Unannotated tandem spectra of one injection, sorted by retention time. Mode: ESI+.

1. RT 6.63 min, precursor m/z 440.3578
m_z = { 265.1563,343.2066,419.1835,422.3391,258.0997,344.2068,249.1447,255.1443,266.1617,438.2618,177.0896,272.0797,250.1414,297.1136,288.1321,237.1600,185.0746,229.0787,335.2576,365.0732,369.3592,184.0753 };
intensity = { 100,39,19,15,13,13,10,10,10,10,10,8,8,8,8,7,7,7,7,7,7,7 };

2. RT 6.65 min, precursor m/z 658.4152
m_z = { 460.3408,263.2379,478.3452,424.3219,280.2594,322.2727,281.2623,461.3521,396.3182,442.3344,381.2807,425.3147,315.1939,340.2798,198.1102,184.1416,476.2424,502.3341,264.2326,374.3081,656.3278,519.3704 };
intensity = { 100,75,70,57,49,47,45,42,40,31,30,30,29,29,28,27,25,25,23,23,23,22 };

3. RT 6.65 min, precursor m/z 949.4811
m_z = { 949.4817,921.4874,922.4838,515.2711,351.7135,339.1565,487.2256,188.0875,595.2525,501.3600,751.4432,747.2780,604.5191,349.9951,873.1680,775.4569,355.2762,879.4750,260.0542,534.3176,816.2048,890.4796 };
intensity = { 100,23,23,10,8,7,6,6,6,5,5,5,5,5,5,5,5,4,4,4,4,4 };

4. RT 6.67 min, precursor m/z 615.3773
m_z = { 597.3662,481.3223,615.3721,551.3528,552.3686,482.3225,598.3771,599.3767,528.3201,527.3229,553.3764,569.3760,184.0739,283.2073,478.4794,281.2002,579.3527,359.2495,473.2267,436.1595,184.1155,319.2367 };
intensity = { 100,80,69,49,34,27,27,17,14,13,12,11,9,8,8,7,7,7,7,7,7,6 };

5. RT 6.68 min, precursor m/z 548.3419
m_z = { 368.2793,263.2385,350.2639,322.2712,369.2839,264.2426,365.3370,282.1836,373.1568,546.2812,220.0306,376.1903,331.2165,480.1881,464.1956,399.1194,476.2445,481.2696,245.2295,488.2962,531.0805,450.7293 };
intensity = { 100,50,41,40,32,31,22,22,21,20,19,19,18,17,17,17,17,16,15,15,15,15 };

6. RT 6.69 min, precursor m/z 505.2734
m_z = { 505.2728,476.2511,503.3519,477.2570,244.0987,475.7603,184.0731,174.1379,469.7238,447.2719,471.4851,491.2744,434.2318,436.2841,451.4997,292.0063,337.1049,343.1220,218.1334,192.1008,347.2990,502.7886 };
intensity = { 100,22,12,5,3,2,2,2,2,2,2,2,2,1,1,1,1,1,1,1,1,1 };

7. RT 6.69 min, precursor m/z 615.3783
m_z = { 615.3768,482.3226,597.3657,481.3213,551.3682,483.3239,281.2027,598.3627,579.3616,354.2018,509.3117,527.3295,255.1407,552.3768,495.8624,497.3258,462.7060,495.2423,448.3083,473.2071,476.2491,599.3829 };
intensity = { 100,71,52,43,39,34,31,27,27,25,25,24,22,21,20,20,19,19,19,19,19,19 };

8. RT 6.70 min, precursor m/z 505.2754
m_z = { 505.2747,476.2554,503.3554,477.2569,184.0712,503.2430,371.1877,285.0846,417.2157,502.3947,266.0844,386.9939,429.3082,231.1555,475.7501,464.3216,419.2027,311.0597,260.0790,293.2285,503.5955,320.2489 };
intensity = { 100,21,16,7,3,2,2,2,2,2,1,1,1,1,1,1,1,1,1,1,1,1 };

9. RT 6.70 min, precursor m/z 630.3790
m_z = { 630.3771,560.3405,608.3434,337.2034,287.2069,420.2191,628.3889,184.0747,194.1233,498.7586,500.2493,410.2080,227.1018,279.1204,447.2717,192.1852,340.1935,341.2426,520.3502,572.3323,284.0776,519.2206 };
intensity = { 100,19,17,17,13,12,12,11,11,11,11,10,10,10,10,10,10,10,10,9,9,9 };

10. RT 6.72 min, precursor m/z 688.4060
m_z = { 393.3153,184.0730,394.3120,634.3773,502.3652,175.1088,505.2940,616.3638,173.0957,644.5153,268.1816,321.2166,247.1999,551.5018,568.2737,282.0649,576.5032,183.1123,248.0933,480.2263,561.3284,173.0145 };
intensity = { 100,42,30,23,20,19,19,19,17,16,16,16,15,15,14,14,14,13,13,13,13,13 };

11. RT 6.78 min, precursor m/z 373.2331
m_z = { 373.2349,341.0715,212.1640,215.0565,260.0149,297.2272,311.2287,197.1181,290.1879,320.9211,330.2021,343.1479,321.2176,351.1520,251.0183,351.1897,225.0395,256.8365 };
intensity = { 100,12,10,8,8,7,7,7,7,7,7,6,6,6,6,6,5,4 };

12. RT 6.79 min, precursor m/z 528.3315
m_z = { 178.0858,418.2711,528.3369,496.3005,419.2729,179.0877,185.1301,199.1473,436.2851,497.3083,241.1963,259.1994,420.2849,430.1877,344.2603,476.2434,212.1047,237.1390,183.1246,185.0757,487.7398,193.1065 };
intensity = { 100,96,93,52,49,39,27,23,22,21,20,20,17,16,15,15,15,15,14,14,14,14 };

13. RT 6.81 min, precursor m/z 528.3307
m_z = { 178.0847,187.1582,218.1104,528.3334,418.2923,497.3077,304.1699,418.2712,365.1409,496.3044,296.1923,241.1966,381.2301,442.2712,401.2293,489.6893,526.4479,454.2856,421.2532,447.2476,479.2958,227.0262 };
intensity = { 100,24,22,18,17,17,17,17,16,15,14,13,13,11,11,11,11,11,10,10,10,10 };

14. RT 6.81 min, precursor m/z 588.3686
m_z = { 256.1683,228.1743,214.1568,454.3126,183.1197,524.3647,414.2716,462.2603,214.1287,201.1226,336.1996,252.1744,212.1415,264.1793,227.1374,521.7458,386.2598,200.1407,291.1881,270.1514,200.1218,212.1030 };
intensity = { 100,79,76,63,48,45,44,43,33,33,32,30,29,27,26,26,26,25,24,23,22,22 };

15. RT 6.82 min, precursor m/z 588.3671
m_z = { 228.1745,256.1714,530.3214,414.2782,462.2530,214.1537,240.1725,197.1290,201.0896,229.1751,184.0774,196.1131,188.1068,352.2066,346.2209,200.1329,370.1888,235.1500,466.3407,585.4314,225.1093,268.1245 };
intensity = { 100,64,52,49,40,32,30,29,28,28,28,27,26,26,25,23,23,23,23,22,21,21 };

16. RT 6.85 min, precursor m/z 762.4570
m_z = { 686.4042,760.6028,412.2473,421.2335,498.3777,554.2915,687.4066,314.1741,184.0721,499.3812,612.3308,688.4105,575.4941,310.2189,542.2856,555.2914,630.3406,668.3878,573.2918,438.2479,572.3016,422.2404 };
intensity = { 100,77,58,44,36,35,29,29,25,20,19,19,19,18,18,17,17,17,16,16,15,14 };

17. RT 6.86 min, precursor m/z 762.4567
m_z = { 686.4035,760.6076,412.2486,498.3771,687.4073,572.3004,648.3509,575.5023,584.3384,630.3414,314.1758,554.2888,272.1618,688.4112,514.2975,238.1252,438.2509,455.3741,184.0716,508.2845,668.3886,612.3332 };
intensity = { 100,86,48,40,35,27,27,27,23,23,22,21,21,20,17,17,16,14,13,13,12,12 };

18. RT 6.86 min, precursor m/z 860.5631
m_z = { 184.0726,842.5466,843.5521,185.0838,860.5556,516.2689,656.8862,857.4431,792.5156,386.2756,546.2009,458.0152,688.4038,810.9113,814.5374,728.4697,319.2289,857.6318,184.1361,652.3881,773.4210,773.5293 };
intensity = { 100,38,21,10,9,9,7,7,7,7,7,7,7,6,6,6,6,6,6,5,5,5 };

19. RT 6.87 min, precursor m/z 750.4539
m_z = { 184.0731,646.4036,647.4077,649.4529,577.5138,578.5137,663.4064,750.4520,476.2542,424.3351,409.1917,185.0784,716.4630,644.2629,689.4429,580.5278,489.2396,474.3918,475.2189,413.1960,674.3385,491.3807 };
intensity = { 100,62,21,19,18,18,16,15,13,12,12,11,11,11,11,11,11,10,10,10,10,10 };

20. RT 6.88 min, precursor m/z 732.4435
m_z = { 184.0726,498.3720,472.3648,474.3881,185.0781,728.5085,473.3678,729.4836,517.3846,454.3524,236.1516,480.3588,476.2523,541.2875,591.5527,321.2426,275.1221,502.3376,451.1987,522.2925,455.3477,523.9479 };
intensity = { 100,14,13,11,10,10,8,7,6,6,6,5,5,5,5,5,5,5,5,5,5,4 };

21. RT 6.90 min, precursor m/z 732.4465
m_z = { 184.0721,474.3813,498.3839,730.4442,599.9050,236.1485,186.0764,472.3528,467.0435,234.0894,279.0908,332.1412,524.3984,635.7786,591.5619,451.1907,495.7389,507.3659,291.2194,489.2075,276.1134,565.2964 };
intensity = { 100,14,11,9,8,8,7,7,7,7,6,6,6,6,6,6,6,6,5,5,5,5 };

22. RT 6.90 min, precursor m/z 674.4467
m_z = { 280.2635,184.0726,444.3437,426.3393,376.3224,398.3381,445.3527,415.3382,427.3405,353.1642,446.3548,476.3774,672.3691,414.3396,476.2608,263.2358,377.3226,416.3477,418.3303,394.3315,245.2324,281.2684 };
intensity = { 100,46,46,31,23,21,20,17,16,15,14,14,12,11,11,10,10,10,9,9,8,8 };

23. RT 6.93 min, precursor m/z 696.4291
m_z = { 696.4272,184.0741,367.2078,678.4962,418.2766,236.1536,455.3604,385.1739,195.1325,195.1061,512.3298,406.2336,694.5165,216.8599,416.2606,513.3863,528.2240,666.4494,318.0091,284.1522,583.2962,426.2648 };
intensity = { 100,37,24,13,12,12,12,12,10,10,10,10,10,10,8,8,8,8,8,8,8,8 };

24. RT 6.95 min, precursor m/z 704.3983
m_z = { 184.0721,260.0757,278.0835,668.3742,376.3117,686.3865,267.1714,687.3873,669.3777,375.3056,377.3190,393.3052,185.0763,620.3539,211.1124,191.1044,381.3212,253.1926,251.1791,378.3159,234.1375,249.1672 };
intensity = { 100,54,50,39,29,26,21,21,17,16,13,13,11,11,10,10,9,8,8,8,8,7 };

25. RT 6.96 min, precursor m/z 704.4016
m_z = { 184.0727,668.3743,260.0767,278.0867,669.3871,375.2997,687.3912,686.3943,377.3235,173.0977,261.0747,376.3068,212.0566,185.0727,409.3085,498.3840,688.3992,279.0937,249.1655,232.0811,391.2962,191.1078 };
intensity = { 100,51,45,41,31,23,20,19,15,13,12,12,10,9,7,7,7,7,6,6,6,6 };

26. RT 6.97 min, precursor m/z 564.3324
m_z = { 564.3317,444.2546,274.1427,412.2246,514.2999,462.2534,201.1305,416.2623,515.2988,532.3025,199.1071,260.1297,496.2730,283.2310,227.1408,309.8501,258.1487,533.3105,483.2607,355.2890,413.2239,561.3898 };
intensity = { 100,77,74,42,38,34,33,32,30,29,29,29,29,28,25,25,24,24,24,22,21,19 };

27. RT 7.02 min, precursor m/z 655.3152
m_z = { 543.1899,369.1802,599.2511,655.3079,313.1196,380.2381,392.1825,487.1278,600.2584,370.1838,544.1890,545.1910,227.0466,283.1110,480.3608,392.2149,393.1926,181.0219,377.9955,653.3671,314.1198,387.1878 };
intensity = { 100,75,71,35,34,32,26,24,24,23,20,19,19,19,19,14,14,12,12,10,9,9 };

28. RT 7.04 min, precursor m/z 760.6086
m_z = { 760.6066,498.3776,184.0735,575.5065,480.3671,576.5184,499.3777,481.3622,239.2340,712.4526,212.0639,758.3892,636.3308,340.2979,533.2653,281.2237,247.1121,713.4449,675.4692,678.4935,577.5079,491.3910 };
intensity = { 100,37,30,28,8,8,7,5,4,4,4,4,4,3,3,3,3,3,3,3,3,3 };

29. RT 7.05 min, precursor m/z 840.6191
m_z = { 184.0736,772.5730,704.5113,822.5878,650.4625,819.5887,773.5702,705.5100,754.5698,537.3701,755.5612,786.5977,496.3610,513.7028,207.1267,516.2632,382.2262,414.3368,503.3690,811.8541,822.5151,467.3606 };
intensity = { 100,76,49,35,30,27,26,23,21,20,20,20,18,18,15,15,15,15,15,15,15,13 };

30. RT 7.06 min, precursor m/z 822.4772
m_z = { 519.4029,520.4128,501.3966,268.0640,535.8035,267.1856,185.0845,337.2703,277.2123,283.0204,565.3615,808.6005,227.1252,311.1972,598.0262,520.2563,804.2251,806.5696,779.4535,184.0679,807.5755,406.1717 };
intensity = { 100,46,35,18,14,12,12,11,10,10,10,10,10,10,10,9,9,9,9,9,9,9 };

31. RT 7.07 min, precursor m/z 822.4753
m_z = { 519.4045,501.3875,520.4062,184.0719,521.4135,239.1632,802.5627,304.0771,189.0933,652.4699,502.3969,811.4082,788.5618,807.5718,188.0873,201.1283,220.0361,789.5581,463.2771,632.7271,505.2715,515.2698 };
intensity = { 100,19,18,13,13,11,10,8,7,6,6,6,6,6,6,6,6,6,6,6,5,5 };

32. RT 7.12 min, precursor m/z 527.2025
m_z = { 527.2041,184.0766,407.1465,209.1282,409.6875,183.1107,392.1359,473.2209,341.3057,503.3458,507.3503,416.3128,293.0353,427.2761,415.1377,423.2076,303.1336,452.2698,290.1564,513.3929,176.0865,188.1503 };
intensity = { 100,11,7,6,6,6,5,5,5,5,5,5,5,5,5,5,4,4,4,4,4,4 };

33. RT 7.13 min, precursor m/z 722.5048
m_z = { 377.3191,291.2327,184.0710,253.1945,378.3204,278.0862,247.2057,405.2361,341.1955,379.3248,218.9937,617.7397,476.2469,418.6879,462.3048,719.5102,551.4956,260.0764,185.0777,276.0689,179.0816,613.5256 };
intensity = { 100,44,28,27,26,19,18,17,15,13,12,12,12,11,11,11,11,10,10,10,10,10 };

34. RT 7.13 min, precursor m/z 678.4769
m_z = { 184.0745,291.2299,418.2449,247.2071,495.3693,409.1717,292.2337,498.3875,621.2362,589.3675,591.3926,645.3679,361.6577,661.4412,499.4074,375.2668,550.1698,290.9983,250.9948,211.1301,368.2588,271.1826 };
intensity = { 100,69,62,40,36,35,33,32,27,25,25,24,24,24,22,21,20,19,19,19,18,17 };

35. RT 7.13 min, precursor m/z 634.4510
m_z = { 494.3064,247.2062,477.2600,292.2317,495.3683,491.3798,239.1267,256.1663,632.3795,492.3755,291.2298,248.2090,356.1202,177.0880,502.2556,184.0760,314.2446,348.2852,516.2948,565.8562,236.1504,528.1968 };
intensity = { 100,92,74,67,63,59,53,51,49,48,47,46,46,44,41,40,40,40,37,37,36,36 };

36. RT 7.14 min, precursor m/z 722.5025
m_z = { 377.3194,184.0716,278.0869,291.2295,378.3215,232.0815,578.5229,251.1749,260.0798,654.3922,692.9500,364.7123,247.2022,318.1112,661.3939,701.4956,450.3655,549.4958,292.2329,676.4778,667.3104,720.5028 };
intensity = { 100,77,38,38,23,17,15,14,13,11,11,11,10,10,10,9,9,9,9,9,9,9 };

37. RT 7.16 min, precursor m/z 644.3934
m_z = { 644.3930,612.3666,613.3694,594.3551,524.3116,542.3249,595.3596,554.3260,642.4527,614.3703,641.4127,434.2452,466.2792,536.3136,525.3185,586.3503,543.3306,537.3136,472.3570,484.2889,474.3807,596.3779 };
intensity = { 100,64,34,28,21,12,9,9,8,8,8,7,7,6,6,4,4,3,3,3,3,2 };

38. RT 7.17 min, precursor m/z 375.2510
m_z = { 375.2501,315.1931,194.1109,323.2168,235.0954,233.0814,187.1071,347.1983,317.2077,245.1201,373.2866,339.2237,364.2477,192.0985,228.1196,223.1454,305.0870,367.1913 };
intensity = { 100,11,10,10,9,9,8,8,8,8,7,7,7,6,6,6,5,5 };

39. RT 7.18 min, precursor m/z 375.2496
m_z = { 375.2515,321.2076,309.1253,355.2222,259.2421,185.0804,259.1047,236.1439,339.1873,341.1480,332.2866,199.0978,315.1659,316.1957,339.2140,373.2734,315.1950 };
intensity = { 100,10,8,8,8,8,6,6,6,6,5,5,5,5,4,4,4 };

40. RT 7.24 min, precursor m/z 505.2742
m_z = { 505.2726,476.2552,503.2581,503.7584,477.2582,475.7666,478.2679,340.7636,254.1342,214.1773,460.7574,236.1472,503.3013,323.0910,389.6587,425.3058,391.1774,247.1985,313.2314,502.3193,198.0922,204.1379 };
intensity = { 100,17,5,4,4,4,2,2,2,2,2,2,2,1,1,1,1,1,1,1,1,1 };

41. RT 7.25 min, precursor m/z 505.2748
m_z = { 505.2737,476.2551,477.2622,503.7571,503.2625,184.0683,467.3065,216.0984,502.3526,502.3240,342.7057,236.1416,475.7517,361.2219,247.0918,447.2493,404.3332,243.9915,401.1940,340.1995,390.1940,488.8415 };
intensity = { 100,15,4,4,3,2,2,2,2,2,1,1,1,1,1,1,1,1,1,1,1,1 };

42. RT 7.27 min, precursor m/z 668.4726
m_z = { 668.4726,406.2422,498.3772,388.2339,650.4607,407.2419,666.4542,480.3647,236.1508,499.3832,389.2366,651.4826,184.0681,273.2184,525.3146,408.2419,520.2513,406.2926,228.1278,596.1639,645.3763,295.1644 };
intensity = { 100,42,15,9,7,7,7,6,5,4,3,2,2,2,2,2,2,2,1,1,1,1 };

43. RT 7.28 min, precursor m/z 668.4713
m_z = { 668.4720,406.2431,498.3761,407.2448,388.2329,650.4573,236.1501,480.3640,184.0730,666.4537,651.4574,654.4915,525.7398,389.2240,499.3765,505.7770,408.2497,227.1268,404.2259,666.3849,481.3680,420.3412 };
intensity = { 100,37,12,10,10,9,7,5,4,4,3,3,2,2,2,2,2,2,2,2,1,1 };

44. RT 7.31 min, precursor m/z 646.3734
m_z = { 646.3724,356.1811,614.3511,526.3034,596.3370,559.3612,357.1850,527.2967,436.2217,342.1797,256.1349,340.1940,597.3431,509.3730,357.6522,560.3583,643.3835,561.3609,209.0986,477.2541,543.3871,615.3599 };
intensity = { 100,40,33,29,26,23,19,17,17,13,13,12,12,12,12,11,10,10,10,9,9,9 };

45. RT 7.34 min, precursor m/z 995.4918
m_z = { 995.4907,906.4457,907.4462,967.4956,968.5042,878.4571,462.2393,908.4495,935.4925,270.1599,185.0734,936.4694,319.1113,648.3381,440.6605,338.8456,563.2337,521.2145,937.5422,518.7755,665.3516,675.2693 };
intensity = { 100,36,31,26,16,9,7,7,6,5,5,4,4,4,4,4,4,3,3,3,3,3 };

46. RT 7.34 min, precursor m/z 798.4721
m_z = { 495.4035,496.4068,477.3977,497.4119,239.1671,711.4221,493.3921,286.0739,427.2173,629.5052,628.4669,255.1058,794.4500,766.5927,667.4895,225.9711,500.1122,614.7088,250.0469,181.0883,567.6379,184.0792 };
intensity = { 100,23,20,8,8,8,8,8,7,6,6,6,6,6,6,6,5,5,5,5,5,5 };

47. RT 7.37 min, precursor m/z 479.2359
m_z = { 263.1244,310.1258,385.2352,386.2296,264.1270,432.2320,388.2155,387.2093,265.1059,311.1295,385.2712,476.2510,433.2312,479.2400,259.1986,342.0622,184.0735,266.1776,369.3166,261.0079,199.1458,233.1755 };
intensity = { 100,51,23,22,18,18,7,7,7,7,6,6,6,5,5,5,4,4,4,4,4,4 };

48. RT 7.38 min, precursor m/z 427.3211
m_z = { 311.2250,226.1701,329.2361,355.2131,211.1452,268.1671,396.2960,427.3153,327.0643,255.1667,185.1409,257.1934,281.2336,283.1873,175.1457,213.1264,347.2881,236.1509,238.8835,203.1832,184.0779,283.2166 };
intensity = { 100,92,89,82,75,72,72,69,69,66,62,57,56,55,54,54,53,53,53,51,51,50 };

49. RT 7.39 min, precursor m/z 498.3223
m_z = { 476.2514,236.1517,462.2313,381.3110,417.2094,200.1542,323.1196,248.1468,344.1573,498.3185,464.2490,460.2655,461.2594,354.7160,176.0619,271.8651,352.2058,339.1739,496.2632,360.7094,272.0726,319.1057 };
intensity = { 100,85,52,44,43,37,36,36,34,33,33,30,30,29,28,28,27,27,27,26,25,25 };

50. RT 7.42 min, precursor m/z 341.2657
m_z = { 341.2664,225.1553,339.2427,257.2689,278.9237,300.1682,267.1706,325.2026,338.9420,233.1259,281.0117,256.2669,303.1784,266.0314 };
intensity = { 100,12,11,9,9,8,7,7,6,6,5,5,4,4 };

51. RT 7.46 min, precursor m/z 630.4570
m_z = { 630.4560,474.3738,628.4772,475.3817,612.4400,392.2267,613.4348,287.0708,513.3035,385.2168,280.1428,375.2106,425.7173,376.2333,627.3741,460.2411,574.4913,611.3608,253.1550,174.8762,521.3376,267.1932 };
intensity = { 100,42,34,15,14,13,10,9,9,9,8,8,8,8,7,7,7,7,7,7,7,7 };

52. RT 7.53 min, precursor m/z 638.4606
m_z = { 638.4632,376.2335,498.3792,495.4055,477.3949,478.3986,236.1485,358.2218,333.2414,334.2341,492.2496,481.3811,499.3821,359.1941,578.3662,496.4091,579.3268,313.2724,257.1771,184.0840,377.2368,424.3333 };
intensity = { 100,75,32,27,27,18,14,12,9,8,7,7,6,6,6,6,5,5,5,5,5,4 };

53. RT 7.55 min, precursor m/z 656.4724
m_z = { 656.4695,474.3815,418.2430,236.1470,505.3859,654.4949,505.2724,400.2296,456.3694,475.3821,517.3793,348.2896,224.1728,560.4330,476.3914,573.3685,506.3953,396.1867,472.3595,463.2679,419.2435,395.2548 };
intensity = { 100,23,16,16,12,12,10,10,10,8,7,7,5,5,5,5,5,5,5,5,5,4 };

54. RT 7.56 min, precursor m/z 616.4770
m_z = { 616.4766,474.3758,236.1489,378.2483,475.3827,613.3746,456.3645,360.2416,581.3509,582.3409,379.2551,614.3900,333.2423,614.3645,237.1451,457.3690,494.2925,473.1974,429.1788,476.3831,184.0712,309.7094 };
intensity = { 100,60,21,20,17,15,10,9,7,6,6,6,5,5,4,3,3,3,3,3,3,3 };

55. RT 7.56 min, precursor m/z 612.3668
m_z = { 612.3684,580.3403,474.3785,562.3257,510.2987,492.2844,581.3503,563.3314,582.3461,511.3063,543.3428,378.2554,510.3323,592.3275,542.3300,455.6980,337.2859,493.2925,419.2217,423.7424,303.1729,378.3275 };
intensity = { 100,81,33,19,17,15,13,13,12,11,9,9,8,8,7,7,6,6,6,6,5,5 };

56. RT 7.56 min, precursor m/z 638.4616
m_z = { 638.4609,498.3803,551.3905,477.3926,376.2311,499.3805,495.3981,219.1010,377.2259,411.1794,226.1840,354.2174,239.1727,478.3867,584.3995,470.2275,236.1488,535.3801,332.1428,368.2892,482.7389,443.2433 };
intensity = { 100,35,31,25,24,18,11,6,6,6,6,5,5,5,5,5,5,5,4,4,4,4 };

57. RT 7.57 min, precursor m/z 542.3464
m_z = { 340.3213,178.0849,283.2612,542.3464,418.2726,341.3222,259.2057,241.1931,419.2810,510.3212,366.3349,284.2641,450.3019,179.0864,192.1005,511.3227,478.2934,367.3391,185.1308,231.2080,451.3089,346.2087 };
intensity = { 100,66,38,33,25,24,20,14,11,10,10,9,8,8,7,6,6,6,5,5,5,5 };

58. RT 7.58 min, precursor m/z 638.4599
m_z = { 638.4600,498.3778,376.2310,551.3949,499.3839,552.3952,535.3885,358.2210,493.2651,236.1449,377.2418,579.3074,493.3506,492.2466,477.4003,495.4108,333.2372,589.0279,636.4268,592.3625,200.1483,500.3116 };
intensity = { 100,23,18,15,15,8,7,6,6,5,4,4,4,4,4,4,3,3,3,3,3,3 };

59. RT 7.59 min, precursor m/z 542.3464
m_z = { 340.3207,283.2598,341.3235,178.0904,259.2099,207.1362,542.3486,510.3171,418.2798,342.3280,284.2660,187.1442,419.2763,366.3332,210.0942,185.1301,540.4417,260.2078,294.2065,171.1151,420.2747,478.2914 };
intensity = { 100,46,31,22,15,12,12,11,9,8,8,8,7,7,7,7,6,5,5,5,5,5 };

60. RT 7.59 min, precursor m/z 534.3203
m_z = { 414.2425,244.1338,484.2840,534.3240,502.2973,485.2891,415.2449,245.1380,466.2689,228.1405,503.2915,432.2440,227.1412,386.2422,396.2312,399.2279,286.1393,346.2074,328.1583,433.2869,269.1269,487.2701 };
intensity = { 100,93,58,50,35,21,18,17,14,13,12,12,10,9,9,8,8,8,8,8,7,7 };

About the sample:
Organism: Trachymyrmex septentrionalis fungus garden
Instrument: maXis
Material: fungus garden
Method: C18 reversed phase, ESI, maXis Q-TOF
Extract: dichloromethane/methanol
Title: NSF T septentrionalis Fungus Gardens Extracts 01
